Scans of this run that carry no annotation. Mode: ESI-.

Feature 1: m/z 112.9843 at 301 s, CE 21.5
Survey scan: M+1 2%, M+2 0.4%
[68.994,100 112.984,10]

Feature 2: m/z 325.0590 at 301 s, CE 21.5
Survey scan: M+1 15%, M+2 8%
[161.017,1 162.025,30 163.033,15 325.059,100]

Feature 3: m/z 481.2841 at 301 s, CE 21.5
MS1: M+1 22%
[163.033,3 283.263,7 284.267,4 290.256,2 297.918,2 420.827,3 474.940,2 481.284,100]

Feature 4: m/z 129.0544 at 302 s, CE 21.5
[84.937,32 84.984,51 85.028,24 85.076,17 90.078,16 97.943,15 99.924,100 129.054,36]

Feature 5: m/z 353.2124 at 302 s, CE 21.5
[99.924,25 100.933,9 115.919,17 116.927,69 309.152,17 335.132,10 341.143,6 353.208,100]

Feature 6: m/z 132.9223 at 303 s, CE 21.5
[100.932,10 115.919,100 116.920,4 132.922,20]

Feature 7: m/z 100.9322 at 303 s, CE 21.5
[99.924,26 100.901,1 100.925,22 100.932,100 100.967,1]

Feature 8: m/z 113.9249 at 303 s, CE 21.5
[68.994,16 69.998,14 97.930,10 113.925,100]

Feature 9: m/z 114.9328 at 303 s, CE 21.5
[68.994,9 97.930,10 99.924,97 114.933,100]

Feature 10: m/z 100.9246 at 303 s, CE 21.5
[69.042,25 100.925,100]

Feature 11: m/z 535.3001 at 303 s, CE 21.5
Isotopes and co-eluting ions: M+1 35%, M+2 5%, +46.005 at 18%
[69.046,9 163.033,100]

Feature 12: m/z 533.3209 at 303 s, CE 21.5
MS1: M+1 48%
[158.974,4 163.033,100 533.325,6]

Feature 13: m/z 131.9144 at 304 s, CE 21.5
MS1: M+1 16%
[99.924,8 100.932,6 115.919,100]

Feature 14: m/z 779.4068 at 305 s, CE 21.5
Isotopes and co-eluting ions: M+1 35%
[63.076,39 100.932,45 101.059,64 112.984,46 115.919,55 158.974,88 163.032,71 199.169,61 425.167,100 492.479,50]

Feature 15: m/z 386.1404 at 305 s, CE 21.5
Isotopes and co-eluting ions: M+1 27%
[88.023,7 95.131,7 99.924,45 100.932,11 115.919,36 144.922,43 163.033,14 183.046,7 341.143,100 358.241,14]

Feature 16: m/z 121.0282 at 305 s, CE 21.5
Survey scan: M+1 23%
[51.936,2 121.028,100]

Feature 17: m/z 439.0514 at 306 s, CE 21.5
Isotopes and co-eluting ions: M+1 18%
[68.994,7 112.984,67 162.025,6 244.213,3 325.059,100 357.436,3]

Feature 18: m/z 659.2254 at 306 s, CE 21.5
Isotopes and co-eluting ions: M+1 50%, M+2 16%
[99.924,3 100.932,20 112.984,4 115.919,53 158.974,100 163.033,17 165.978,4 215.963,3 303.195,7 492.124,4]

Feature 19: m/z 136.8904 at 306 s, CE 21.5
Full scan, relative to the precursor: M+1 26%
[85.022,1 93.033,28 93.118,1 106.042,2 136.891,100]

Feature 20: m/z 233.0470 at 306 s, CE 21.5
[83.049,6 91.932,3 166.156,3 188.941,4 233.047,100]

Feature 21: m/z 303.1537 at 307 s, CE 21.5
[99.924,37 100.932,21 115.919,46 144.922,54 163.033,69 199.850,45 200.859,89 244.823,20 275.160,28 303.154,100]

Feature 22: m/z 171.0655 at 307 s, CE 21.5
[114.932,16 127.075,100 127.112,18 144.103,16 171.065,66]

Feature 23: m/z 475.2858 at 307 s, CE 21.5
[89.066,2 163.033,9 165.029,3 418.214,2 460.259,5 475.286,100]

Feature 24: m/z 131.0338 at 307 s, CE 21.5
[85.064,3 87.044,14 98.937,6 99.924,30 113.925,100 131.034,8]

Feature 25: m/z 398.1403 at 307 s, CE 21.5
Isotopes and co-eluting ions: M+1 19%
[99.924,57 100.932,16 115.919,40 144.922,46 163.032,6 353.143,100]

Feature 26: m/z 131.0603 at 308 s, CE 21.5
[59.012,2 85.064,2 87.044,8 98.938,5 99.924,18 113.925,62 131.060,100]

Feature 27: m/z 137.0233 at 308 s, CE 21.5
[91.860,6 93.033,100 99.008,6 137.023,79]

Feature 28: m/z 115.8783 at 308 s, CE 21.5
[70.892,10 99.924,100 115.879,6]

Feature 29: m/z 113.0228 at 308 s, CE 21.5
[68.994,100 69.045,4]

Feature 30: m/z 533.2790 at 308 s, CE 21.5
[158.974,5 163.033,100]

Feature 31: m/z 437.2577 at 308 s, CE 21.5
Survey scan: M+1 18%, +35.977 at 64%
[112.984,3 152.985,9 283.264,17 437.258,100]

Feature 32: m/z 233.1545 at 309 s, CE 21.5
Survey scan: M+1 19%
[69.101,5 83.049,2 89.966,1 93.026,1 112.897,1 140.971,1 179.950,1 188.942,1 233.154,100]

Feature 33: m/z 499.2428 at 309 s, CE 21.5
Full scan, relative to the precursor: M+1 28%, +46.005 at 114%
[112.983,1 163.032,12 163.112,1 323.123,3 499.243,100]

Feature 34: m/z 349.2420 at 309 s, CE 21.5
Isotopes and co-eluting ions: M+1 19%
[70.878,2 75.926,1 96.959,1 155.935,1 169.007,1 225.143,1 285.111,1 349.242,100]

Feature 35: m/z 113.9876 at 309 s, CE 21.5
[68.994,100 69.998,97 97.930,90 113.988,21]

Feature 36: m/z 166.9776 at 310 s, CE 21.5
[57.975,1 135.010,1 166.981,100]

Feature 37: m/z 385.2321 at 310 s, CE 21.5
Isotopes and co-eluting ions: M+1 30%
[69.080,3 147.055,6 162.026,4 163.033,53 341.141,3 357.236,28 385.232,100]

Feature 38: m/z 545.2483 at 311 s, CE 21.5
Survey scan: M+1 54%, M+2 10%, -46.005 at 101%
[158.974,4 163.033,17 499.243,100 499.317,4]

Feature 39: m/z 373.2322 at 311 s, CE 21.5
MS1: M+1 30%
[123.005,2 147.055,3 162.025,3 163.033,35 209.063,4 263.247,2 345.237,17 357.015,4 360.131,2 373.232,100]

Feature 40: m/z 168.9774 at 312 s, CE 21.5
[68.978,28 68.983,33 85.015,2 97.065,3 125.060,3 125.096,29 168.977,100]

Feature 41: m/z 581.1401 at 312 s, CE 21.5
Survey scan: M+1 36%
[91.021,80 158.974,21 163.033,41 165.040,48 223.028,100 239.059,67 243.060,72 297.047,16 327.325,14 412.990,14]

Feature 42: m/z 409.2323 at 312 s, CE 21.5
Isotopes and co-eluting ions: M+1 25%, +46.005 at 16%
[163.033,100 409.232,4]

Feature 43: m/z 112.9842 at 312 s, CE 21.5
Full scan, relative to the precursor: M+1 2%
[68.994,100 112.984,9]

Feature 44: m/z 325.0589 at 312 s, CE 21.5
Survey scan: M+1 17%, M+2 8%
[161.017,1 162.025,30 163.032,15 325.059,100]

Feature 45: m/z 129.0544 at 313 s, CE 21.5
[71.013,100 71.016,29 84.937,24 84.984,73 85.028,17 99.924,100 129.055,31]

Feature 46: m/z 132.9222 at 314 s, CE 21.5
[100.932,11 115.919,100 116.920,4 132.922,21]

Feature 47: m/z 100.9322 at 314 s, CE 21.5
[99.924,22 100.899,1 100.925,18 100.932,100]

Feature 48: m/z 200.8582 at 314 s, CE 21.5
[70.877,1 99.924,8 112.939,2 200.858,100]

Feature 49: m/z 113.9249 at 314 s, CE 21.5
[68.994,14 69.998,12 97.930,13 113.925,100]

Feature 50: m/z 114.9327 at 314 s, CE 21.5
[68.994,5 97.930,9 99.924,94 114.933,100]

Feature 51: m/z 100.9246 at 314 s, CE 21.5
[99.924,25 100.898,1 100.925,23 100.932,100 100.962,1]

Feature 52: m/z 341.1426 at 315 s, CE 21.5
[90.932,5 116.927,10 146.922,15 149.936,13 192.928,8 193.925,9 206.874,8 207.871,5 227.128,6 341.143,100]

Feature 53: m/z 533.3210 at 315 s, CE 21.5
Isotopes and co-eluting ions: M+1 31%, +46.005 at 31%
[163.033,100 533.324,5]

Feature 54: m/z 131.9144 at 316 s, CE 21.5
[99.924,7 100.932,5 115.919,100]

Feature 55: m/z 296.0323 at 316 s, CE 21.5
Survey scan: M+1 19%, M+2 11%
[65.942,1 296.032,100]

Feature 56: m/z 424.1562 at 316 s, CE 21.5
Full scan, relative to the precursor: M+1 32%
[99.924,72 100.932,15 115.919,43 116.928,5 144.922,48 163.032,12 166.896,4 379.158,100]

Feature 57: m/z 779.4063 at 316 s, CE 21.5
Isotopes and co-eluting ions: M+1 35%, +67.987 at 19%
[100.932,40 101.059,83 115.919,65 158.974,97 199.169,35 335.212,33 425.168,100 509.225,50 607.332,85 707.198,31]

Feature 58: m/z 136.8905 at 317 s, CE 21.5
[59.007,1 93.033,22 136.891,100]

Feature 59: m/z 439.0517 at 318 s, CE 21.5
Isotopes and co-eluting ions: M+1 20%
[66.917,4 68.994,5 105.910,4 112.984,83 137.173,4 141.847,6 163.033,11 232.098,5 324.226,6 325.059,100]

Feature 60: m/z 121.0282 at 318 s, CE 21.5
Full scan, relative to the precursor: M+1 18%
[94.028,3 106.064,2 121.028,100]

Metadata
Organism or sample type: Solanum lycopersicum
Instrument: Thermo Q Exactive Plus Orbitrap
Study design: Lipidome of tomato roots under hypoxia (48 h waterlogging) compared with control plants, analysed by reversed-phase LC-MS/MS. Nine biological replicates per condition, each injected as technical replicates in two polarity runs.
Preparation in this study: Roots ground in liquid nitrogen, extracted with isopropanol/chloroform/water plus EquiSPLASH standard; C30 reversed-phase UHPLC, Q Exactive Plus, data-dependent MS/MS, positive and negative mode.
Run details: strain: Moneymaker; extract: isopropanol/chloroform/methanol lipid extraction; method: C30 reversed phase, negative mode; treatment: control (no waterlogging); material: roots
Dataset: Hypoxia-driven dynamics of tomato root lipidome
